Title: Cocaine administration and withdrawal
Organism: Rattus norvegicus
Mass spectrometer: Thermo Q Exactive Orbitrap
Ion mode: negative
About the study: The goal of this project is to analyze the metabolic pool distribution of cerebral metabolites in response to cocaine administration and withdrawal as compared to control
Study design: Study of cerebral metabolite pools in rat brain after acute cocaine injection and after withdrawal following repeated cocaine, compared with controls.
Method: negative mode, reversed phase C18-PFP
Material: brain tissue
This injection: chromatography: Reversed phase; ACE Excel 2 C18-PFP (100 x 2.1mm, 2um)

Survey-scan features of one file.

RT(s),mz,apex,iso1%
315,875.3,6.0e4,-
315,448.7,5.9e4,-
315,281.3,2.0e6,25
315,354.9,6.5e5,-
315,398.0,1.8e5,-
315,439.1,6.0e4,-
315,353.6,5.9e4,-
315,293.3,5.5e4,-
315,398.8,8.5e5,-
315,401.0,5.3e4,-
316,275.2,7.0e6,18
316,233.2,7.8e4,-
316,526.9,7.8e4,-
316,550.8,5.2e4,-
316,311.2,7.4e5,18
316,263.2,1.8e5,20
316,287.2,1.2e5,-
316,606.8,1.1e5,-
316,951.2,7.7e4,-
317,251.2,1.1e7,16
317,239.2,3.8e6,17
317,617.3,1.3e6,33
317,291.2,3.0e5,23
317,542.2,1.4e5,41
317,332.4,1.1e5,-
317,490.8,8.5e4,-
317,269.3,8.1e4,-
317,502.3,6.4e4,-
317,928.2,5.3e4,-
317,345.4,1.4e5,32
317,353.4,5.2e4,-
318,254.4,6.9e6,15
318,593.3,1.3e6,32
318,478.8,2.3e5,-
318,518.2,1.8e5,-
318,507.2,9.8e4,-
318,658.3,5.5e4,-
318,227.2,3.0e7,15
318,454.9,1.4e6,32
318,494.3,2.2e5,-
